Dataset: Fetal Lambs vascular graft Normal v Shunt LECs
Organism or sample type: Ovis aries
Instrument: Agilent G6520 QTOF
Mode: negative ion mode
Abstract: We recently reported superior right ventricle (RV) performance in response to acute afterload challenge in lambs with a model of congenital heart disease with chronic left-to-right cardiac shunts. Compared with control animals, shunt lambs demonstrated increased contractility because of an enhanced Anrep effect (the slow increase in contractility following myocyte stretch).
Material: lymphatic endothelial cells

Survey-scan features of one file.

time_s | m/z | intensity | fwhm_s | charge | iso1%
156 | 187.009 | 3.4e3 | 20 | - | -
156 | 276.948 | 2.9e3 | 21 | - | -
156 | 1017.980 | 1.9e3 | 20 | - | -
156 | 188.008 | 1.7e3 | 13 | - | -
156 | 434.895 | 1.6e3 | 10 | - | -
156 | 227.950 | 1.5e3 | 17 | - | -
156 | 154.948 | 1.5e3 | 10 | - | -
156 | 470.884 | 1.4e3 | 16 | - | -
157 | 233.154 | 3.2e3 | 14 | - | -
157 | 319.231 | 3.0e3 | 18 | - | -
157 | 997.013 | 2.9e3 | 32 | 1 | 26
157 | 984.995 | 2.3e3 | 19 | - | -
157 | 218.926 | 2.2e3 | 6 | - | -
157 | 280.235 | 2.1e3 | 26 | - | -
157 | 280.944 | 1.9e3 | 23 | - | -
157 | 361.011 | 1.7e3 | 20 | - | -
157 | 438.856 | 1.4e3 | 20 | - | -
157 | 256.897 | 1.3e3 | 75 | - | -
158 | 217.024 | 4.8e3 | 7 | - | -
158 | 311.168 | 3.7e3 | 13 | - | -
158 | 201.112 | 2.8e3 | 25 | - | -
158 | 218.923 | 2.5e3 | 19 | - | -
158 | 278.944 | 2.4e3 | 21 | - | -
158 | 882.997 | 2.2e3 | 21 | - | -
158 | 116.929 | 1.7e3 | 8 | - | -
158 | 866.999 | 1.6e3 | 22 | - | -
158 | 295.228 | 1.4e3 | 14 | - | -
158 | 151.166 | 1.3e3 | 10 | - | -
159 | 329.175 | 3.8e3 | 42 | - | -
159 | 111.019 | 3.2e3 | 17 | - | -
159 | 1008.026 | 1.5e3 | 58 | - | -
160 | 278.177 | 3.3e3 | 7 | - | -
160 | 192.881 | 2.3e3 | 65 | - | -
160 | 1072.051 | 1.6e3 | 9 | - | -
160 | 487.377 | 1.4e3 | 7 | - | -
160 | 123.023 | 1.4e3 | 5 | - | -
161 | 235.181 | 4.7e3 | 6 | - | -
161 | 120.038 | 3.5e3 | 43 | - | -
161 | 870.590 | 3.0e3 | 5 | - | -
161 | 291.199 | 3.0e3 | 20 | - | -
